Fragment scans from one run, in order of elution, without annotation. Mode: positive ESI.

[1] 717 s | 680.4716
[175.1392  36%, 409.2679  28%, 438.2870  34%, 447.2965  30%, 496.3325  29%, 525.3554  40%, 591.3936  30%, 677.4131  100%, 678.4248  57%, 680.4625  36%]

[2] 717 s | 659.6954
[117.0964  5%, 395.2543  5%, 467.3258  4%, 525.3470  5%, 644.9402  4%, 656.1902  17%, 656.4433  17%, 656.7039  8%, 656.9451  6%, 659.6967  100%]

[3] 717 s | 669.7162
[158.9677  14%, 226.9550  42%, 496.3333  15%, 665.9545  12%, 666.2094  100%, 666.4601  71%, 666.7111  57%, 666.9564  43%, 667.2046  34%, 667.4449  30%]

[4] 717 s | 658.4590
[226.9548  36%, 409.2694  33%, 489.3221  23%, 496.3298  25%, 554.3753  27%, 655.9451  98%, 656.1919  100%, 656.4411  95%, 656.7019  47%, 656.9399  26%]

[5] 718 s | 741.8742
[380.2491  68%, 409.2693  80%, 438.2896  100%, 447.2933  66%, 467.3103  90%, 496.3305  84%, 496.8319  69%, 525.3508  73%, 563.3770  61%, 737.5027  72%]

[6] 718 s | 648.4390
[438.2868  9%, 525.3497  9%, 644.9313  21%, 645.1842  50%, 645.4360  43%, 645.6840  32%, 645.9335  18%, 646.4354  15%, 646.9356  13%, 648.4395  100%]

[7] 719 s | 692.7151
[117.0956  10%, 175.1361  9%, 216.9245  10%, 226.9551  17%, 409.2696  10%, 438.2938  13%, 467.3109  14%, 554.3737  10%, 690.4634  11%, 692.7140  100%]

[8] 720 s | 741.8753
[380.2471  59%, 389.2508  60%, 409.2693  76%, 438.2894  82%, 447.2949  73%, 467.3102  100%, 496.3317  85%, 525.3522  63%, 621.4172  66%, 737.5005  71%]

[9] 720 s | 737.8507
[117.0951  71%, 389.2517  67%, 409.2679  89%, 438.2893  98%, 447.2934  89%, 467.3114  100%, 496.3328  84%, 505.3353  87%, 525.3500  75%, 563.3787  65%]

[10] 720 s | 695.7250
[226.9560  15%, 681.4630  12%, 681.7077  13%, 692.4636  48%, 692.7133  100%, 692.9650  79%, 693.2147  44%, 693.4664  15%, 693.7170  13%, 695.7225  71%]

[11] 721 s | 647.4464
[402.2554  9%, 431.2814  16%, 496.3292  12%, 518.3401  12%, 525.3518  15%, 644.9270  32%, 645.1821  100%, 645.4323  69%, 645.6835  31%, 645.9366  14%]

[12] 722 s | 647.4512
[117.0968  22%, 461.2849  24%, 467.3188  20%, 496.3320  22%, 496.8371  23%, 644.9301  51%, 645.1837  100%, 645.4398  79%, 645.6826  48%, 645.9401  21%]

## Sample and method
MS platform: impact
Run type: pooled QC
Method: LC-MS C18 positive ESI, maXis Impact
